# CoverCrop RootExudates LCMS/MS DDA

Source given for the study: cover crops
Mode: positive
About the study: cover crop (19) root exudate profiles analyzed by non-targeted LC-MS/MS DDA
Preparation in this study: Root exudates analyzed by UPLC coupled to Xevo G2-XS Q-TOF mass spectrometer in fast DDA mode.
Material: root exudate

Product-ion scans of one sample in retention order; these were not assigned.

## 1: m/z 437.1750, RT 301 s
<mz>112.113 142.090 152.149 189.045 233.067 233.080 326.155 337.274 338.183 348.164 370.176 375.236 392.190 437.175</mz>
<intensity>27 22 51 36 35 36 24 24 32 24 23 24 24 100</intensity>

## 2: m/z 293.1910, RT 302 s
<mz>83.063 129.066 130.072 165.140 211.144 212.144 212.153</mz>
<intensity>12 50 2 4 100 4 5</intensity>

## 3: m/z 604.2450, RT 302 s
<mz>112.109 217.121 275.167 324.196 345.043 363.155 447.184 463.076 463.727 533.333 550.358 569.314 575.923 604.244</mz>
<intensity>7 9 8 9 10 7 7 10 9 7 14 23 7 100</intensity>

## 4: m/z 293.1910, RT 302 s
<mz>83.060 83.067 129.066 165.141 193.134 211.145 212.149</mz>
<intensity>12 4 44 6 3 100 8</intensity>

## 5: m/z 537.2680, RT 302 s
<mz>104.105 104.111 195.159 200.097 217.063 245.123 299.155 300.129 363.171 421.120 433.113 433.912 465.331 519.251</mz>
<intensity>34 35 35 34 37 35 37 44 39 45 100 43 44 54</intensity>

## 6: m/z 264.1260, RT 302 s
<mz>121.024 121.029 121.039 131.059 149.024 149.064 160.080 165.033 191.803 203.092 219.081 223.980 228.075 234.134</mz>
<intensity>10 18 7 11 100 9 6 9 8 6 6 6 6 9</intensity>

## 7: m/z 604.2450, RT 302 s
<mz>158.082 275.049 290.214 300.172 322.687 408.125 422.115 424.180 455.212 469.560 537.753 561.121 590.395 604.249</mz>
<intensity>25 16 14 15 12 12 14 15 17 14 15 14 13 100</intensity>

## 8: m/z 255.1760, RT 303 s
<mz>83.085 93.068 93.074 100.113 110.098 111.057 111.083 128.110 138.089 138.098 139.078 147.054 167.076 207.999</mz>
<intensity>27 20 25 17 100 15 34 23 88 56 32 28 21 12</intensity>

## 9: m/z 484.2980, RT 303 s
<mz>146.080 149.102 156.101 188.108 284.098 322.182 326.271 344.275 350.152 352.175 362.291 363.296 414.202 467.248</mz>
<intensity>7 6 7 11 6 9 9 14 7 15 100 22 8 7</intensity>

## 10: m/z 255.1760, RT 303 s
<mz>69.078 83.085 91.051 100.114 107.090 110.097 111.081 128.106 138.090 139.076 139.085 139.095 195.069 213.158</mz>
<intensity>7 18 9 22 7 48 20 14 100 10 8 9 8 9</intensity>

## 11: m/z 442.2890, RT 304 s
<mz>100.112 142.123 182.156 201.097 206.154 234.162 241.083 288.202 296.122 298.251 352.252 361.135 370.262 424.685</mz>
<intensity>20 100 24 9 14 9 11 11 13 12 21 13 16 15</intensity>

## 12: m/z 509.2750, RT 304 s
<mz>86.100 98.983 104.108 152.107 184.074 208.178 297.152 301.223 360.238 402.738 423.249 464.107 491.284 492.285</mz>
<intensity>6 4 100 4 93 4 5 4 5 5 5 4 10 4</intensity>

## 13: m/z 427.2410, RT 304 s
<mz>87.051 131.087 184.080 275.136 279.098 315.141 333.174 351.217 363.160 374.315 383.163 391.238 409.205 409.276</mz>
<intensity>86 43 38 89 74 40 76 59 41 43 38 100 59 41</intensity>

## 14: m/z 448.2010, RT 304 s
<mz>113.066 123.052 182.111 193.090 210.152 238.173 256.191 269.100 272.178 276.730 307.149 339.202 405.741 431.289</mz>
<intensity>7 8 7 7 12 8 100 11 8 7 8 8 8 10</intensity>

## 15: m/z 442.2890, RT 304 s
<mz>100.112 126.133 136.064 142.121 144.070 170.134 182.156 200.097 201.097 201.108 328.180 352.243 370.267 424.328</mz>
<intensity>15 15 14 100 14 13 51 23 19 17 16 23 21 13</intensity>

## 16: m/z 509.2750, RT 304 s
<mz>104.106 104.112 120.082 152.104 184.074 227.127 252.199 260.138 265.113 270.209 326.235 378.193 409.194 491.291</mz>
<intensity>56 48 3 3 100 4 6 3 4 11 4 3 5 8</intensity>

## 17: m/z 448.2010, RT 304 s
<mz>120.082 185.105 234.160 238.182 256.192 256.206 276.112 332.175 338.225 361.679 367.946 430.194 430.231 430.267</mz>
<intensity>13 12 22 34 100 19 24 19 16 15 14 12 13 17</intensity>

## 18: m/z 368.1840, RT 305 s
<mz>114.090 130.086 147.056 157.086 217.127 238.151 263.073 277.132 287.058 287.133 333.214 338.144 351.211 351.264</mz>
<intensity>59 52 47 46 64 100 69 60 54 53 52 54 48 60</intensity>

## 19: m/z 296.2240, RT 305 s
<mz>83.087 96.086 109.099 109.108 124.084 125.920 126.128 177.092 177.153 208.188 215.084 222.195 237.123 281.055</mz>
<intensity>7 12 11 16 10 11 100 9 9 11 25 11 9 13</intensity>

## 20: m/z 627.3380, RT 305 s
<mz>184.080 186.169 227.129 242.110 276.086 317.104 374.277 400.156 449.052 506.229 521.495 521.891 560.289 583.445</mz>
<intensity>100 35 31 51 30 51 32 35 35 45 35 30 45 30</intensity>

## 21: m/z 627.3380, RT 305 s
<mz>86.098 121.028 245.026 289.089 341.140 346.063 403.170 413.252 464.295 523.294 527.121 543.924 573.620 627.345</mz>
<intensity>9 11 21 9 10 10 9 16 15 9 8 8 11 100</intensity>

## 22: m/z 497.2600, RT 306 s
<mz>107.091 152.109 208.065 229.072 244.157 252.201 314.243 326.235 344.912 361.224 434.265 452.251 460.228 479.328</mz>
<intensity>37 100 37 44 34 38 38 34 34 44 44 50 56 35</intensity>

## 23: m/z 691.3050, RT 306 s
<mz>136.079 146.917 241.085 333.194 460.192 475.322 496.968 519.865 525.191 526.757 543.241 607.216 673.223 683.897</mz>
<intensity>65 83 67 73 69 100 67 65 69 81 85 69 77 96</intensity>

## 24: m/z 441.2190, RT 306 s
<mz>136.998 142.119 142.127 238.176 254.097 256.195 289.188 328.127 352.242 360.125 360.238 370.259 381.262 398.172</mz>
<intensity>48 25 37 21 27 60 52 20 36 39 22 100 25 26</intensity>

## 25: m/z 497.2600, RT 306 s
<mz>107.052 152.103 156.108 201.101 222.115 252.199 254.100 261.188 348.202 381.135 423.688 462.313 467.303 480.343</mz>
<intensity>54 92 37 62 45 64 39 37 41 48 85 55 100 55</intensity>

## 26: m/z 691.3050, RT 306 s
<mz>120.091 325.095 339.186 350.239 373.105 487.005 499.184 499.756 516.329 542.270 630.177 642.663 674.443 691.308</mz>
<intensity>11 16 17 13 24 14 21 11 11 16 13 11 23 100</intensity>

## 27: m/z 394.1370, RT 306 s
<mz>122.034 197.126 204.141 275.094 296.136 302.084 312.087 312.098 313.080 313.096 337.190 359.185 376.164 376.199</mz>
<intensity>6 5 5 6 6 4 100 39 5 19 5 5 7 5</intensity>

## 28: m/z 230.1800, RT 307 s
<mz>55.060 81.070 83.085 91.051 97.072 100.080 121.105 146.108 173.114 186.089 186.137 201.148 202.164 212.196</mz>
<intensity>73 54 66 57 70 63 54 59 67 69 50 100 81 84</intensity>

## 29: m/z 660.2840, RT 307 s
<mz>147.046 340.046 421.205 462.700 482.134 511.257 520.129 527.309 538.272 538.289 540.299 614.327 643.302 643.366</mz>
<intensity>80 44 29 39 46 69 37 40 100 31 53 79 41 34</intensity>

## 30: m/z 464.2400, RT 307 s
<mz>100.115 101.121 119.051 126.126 133.068 147.044 172.028 198.158 237.169 268.070 276.083 364.173 388.242 425.226</mz>
<intensity>24 2 5 3 5 100 3 2 3 3 4 4 2 3</intensity>

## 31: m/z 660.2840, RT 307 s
<mz>120.087 147.043 155.035 357.117 383.195 511.246 511.319 512.253 538.272 538.295 539.285 602.287 614.300 629.298</mz>
<intensity>48 66 40 39 33 100 42 52 36 54 44 70 33 48</intensity>

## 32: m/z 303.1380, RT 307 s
<mz>106.093 120.086 132.094 143.093 152.062 159.085 170.100 177.074 187.115 204.199 214.085 222.053 263.174 286.188</mz>
<intensity>23 36 23 23 19 41 21 39 41 39 24 20 100 78</intensity>

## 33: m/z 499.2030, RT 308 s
<mz>97.102 109.035 125.098 125.104 132.051 135.080 143.109 171.101 172.106 279.122 283.140 297.140 315.144 353.131</mz>
<intensity>6 17 12 6 6 8 10 100 11 13 8 26 21 7</intensity>

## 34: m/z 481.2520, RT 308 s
<mz>103.049 135.080 311.178 325.213 401.230 404.216 407.212 419.253 423.240 463.210 463.268 464.252 464.354 474.178</mz>
<intensity>52 41 40 50 39 57 39 48 99 38 80 100 43 74</intensity>

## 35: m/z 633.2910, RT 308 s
<mz>112.109 131.009 133.089 147.041 266.064 277.099 363.157 365.122 443.300 520.179 526.820 545.328 575.124 601.445</mz>
<intensity>62 54 91 47 49 49 53 47 100 59 56 51 56 69</intensity>

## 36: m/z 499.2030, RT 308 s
<mz>109.027 109.033 110.041 125.097 125.103 153.098 171.102 297.134 298.138 315.140 315.150 354.131 356.124 499.207</mz>
<intensity>10 15 15 23 10 15 100 55 11 11 24 13 10 34</intensity>

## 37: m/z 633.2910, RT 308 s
<mz>112.111 173.094 245.139 253.169 284.083 311.184 385.210 447.210 449.131 479.265 547.759 593.245 598.319 611.924</mz>
<intensity>38 36 35 32 50 31 100 44 31 33 33 33 44 32</intensity>

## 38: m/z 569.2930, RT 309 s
<mz>184.074 203.179 225.148 259.007 334.202 342.236 356.156 362.153 421.186 445.159 471.737 511.550 518.144 552.331</mz>
<intensity>100 17 21 21 27 26 17 21 33 18 20 23 18 23</intensity>

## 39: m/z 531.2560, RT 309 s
<mz>185.098 195.082 221.084 227.191 260.105 274.110 280.188 323.070 379.723 387.179 410.149 461.220 486.307 506.211</mz>
<intensity>74 88 76 80 67 94 76 71 86 76 71 67 100 88</intensity>

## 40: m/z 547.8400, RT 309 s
<mz>70.070 117.101 131.095 305.187 311.126 387.842 390.175 436.259 450.312 459.170 462.280 504.263 507.065 539.749</mz>
<intensity>42 47 90 71 78 68 66 65 100 47 38 87 44 52</intensity>

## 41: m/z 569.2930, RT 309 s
<mz>160.068 184.069 184.082 184.093 254.099 266.221 356.149 421.174 428.687 478.222 516.330 534.180 552.243 569.287</mz>
<intensity>19 42 100 17 9 10 9 9 10 10 13 10 13 67</intensity>

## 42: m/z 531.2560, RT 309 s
<mz>197.132 224.994 233.165 276.211 304.160 316.132 405.090 429.094 432.315 448.800 492.167 509.268 513.277 522.907</mz>
<intensity>51 51 47 64 79 47 67 100 53 63 63 50 90 74</intensity>

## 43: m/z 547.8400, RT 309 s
<mz>136.064 292.201 298.178 345.356 418.237 431.176 457.176 466.164 467.187 473.125 483.842 489.255 503.239 530.299</mz>
<intensity>68 100 87 62 78 52 57 67 62 55 63 82 52 60</intensity>

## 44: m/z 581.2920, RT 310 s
<mz>97.029 126.134 150.089 191.116 213.071 260.112 294.185 306.129 380.126 383.688 485.084 495.228 507.208 559.810</mz>
<intensity>40 49 41 55 72 100 53 41 41 51 40 43 51 44</intensity>

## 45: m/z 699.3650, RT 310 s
<mz>351.187 461.050 483.176 513.142 549.206 573.230 595.264 641.291 663.340 681.248 681.332 682.350 682.692 690.776</mz>
<intensity>50 48 44 39 39 44 58 44 100 45 46 40 39 44</intensity>

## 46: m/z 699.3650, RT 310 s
<mz>192.071 207.167 287.262 353.170 380.223 402.656 517.156 545.347 547.682 547.888 569.154 578.435 681.327 699.374</mz>
<intensity>4 4 10 3 5 3 4 3 6 6 3 6 4 100</intensity>

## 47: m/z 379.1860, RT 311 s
<mz>123.089 147.045 148.053 154.051 155.062 172.085 236.132 262.149 263.128 303.167 304.159 321.171 351.211 361.201</mz>
<intensity>90 37 48 80 28 43 100 25 25 35 36 58 24 74</intensity>

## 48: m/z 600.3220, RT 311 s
<mz>134.084 207.113 248.961 290.189 413.056 438.241 440.284 443.111 469.240 476.560 501.168 522.264 543.863 583.108</mz>
<intensity>56 44 48 48 44 95 51 52 65 53 49 59 91 100</intensity>

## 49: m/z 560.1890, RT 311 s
<mz>133.091 241.230 307.167 341.106 393.157 410.197 411.164 438.170 439.176 442.195 449.161 515.270 539.683 543.306</mz>
<intensity>19 24 17 20 28 17 100 53 20 19 18 22 22 24</intensity>

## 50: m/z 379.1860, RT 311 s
<mz>112.114 154.051 215.079 236.127 236.136 291.148 297.144 297.185 309.122 321.158 321.170 322.174 323.146 361.201</mz>
<intensity>36 42 20 21 25 20 49 20 18 42 57 19 20 100</intensity>

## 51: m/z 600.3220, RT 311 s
<mz>86.100 133.087 215.100 325.205 358.764 444.219 484.305 496.313 510.724 510.783 528.632 535.167 550.221 583.325</mz>
<intensity>100 58 45 55 56 45 45 53 48 52 47 47 81 82</intensity>

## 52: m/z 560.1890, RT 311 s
<mz>203.070 223.095 239.132 385.149 402.225 411.162 411.180 438.167 438.182 441.252 498.197 498.218 504.255 507.223</mz>
<intensity>20 20 27 35 26 100 19 48 56 24 18 19 21 20</intensity>

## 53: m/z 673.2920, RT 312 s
<mz>202.968 221.150 375.090 431.191 491.845 504.653 510.288 557.316 561.245 561.267 576.284 630.704 632.641 634.242</mz>
<intensity>60 27 34 25 25 27 30 30 32 100 33 25 44 33</intensity>

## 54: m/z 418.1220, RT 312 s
<mz>112.113 125.102 143.135 265.196 297.177 302.237 343.124 382.198 383.195 383.211 383.221 391.133 391.213 400.179</mz>
<intensity>61 40 26 51 25 29 28 27 43 100 32 27 36 29</intensity>

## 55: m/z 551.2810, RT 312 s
<mz>140.077 205.107 226.094 308.226 310.691 370.086 372.991 402.258 465.130 479.358 492.048 517.267 524.325 551.279</mz>
<intensity>14 19 16 23 16 13 13 13 13 45 19 13 15 100</intensity>

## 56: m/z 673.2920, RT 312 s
<mz>152.071 330.194 404.243 431.186 480.725 507.188 543.305 552.029 561.260 564.793 630.743 645.429 655.899 662.866</mz>
<intensity>31 30 34 31 27 35 34 46 100 47 33 31 55 61</intensity>

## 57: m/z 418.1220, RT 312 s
<mz>104.078 104.114 156.142 162.102 192.070 229.110 269.101 339.144 347.199 358.272 365.436 378.152 400.273 401.259</mz>
<intensity>58 67 63 52 59 48 100 67 61 88 66 65 54 84</intensity>

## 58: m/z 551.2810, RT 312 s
<mz>229.096 231.084 290.735 295.141 315.037 322.146 368.135 380.259 411.124 411.196 422.827 471.156 490.384 506.294</mz>
<intensity>84 64 47 100 41 56 45 63 45 44 73 44 42 44</intensity>

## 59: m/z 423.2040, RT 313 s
<mz>131.087 149.020 152.109 152.119 171.083 212.067 240.197 252.198 301.131 319.133 361.120 363.297 383.177 405.225</mz>
<intensity>19 21 100 20 35 19 54 33 34 23 18 33 21 21</intensity>

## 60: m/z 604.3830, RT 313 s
<mz>137.073 141.101 153.054 272.145 361.211 383.182 428.195 444.737 445.219 473.126 482.088 543.261 586.373 587.257</mz>
<intensity>58 100 51 75 54 89 51 63 88 52 74 54 53 68</intensity>
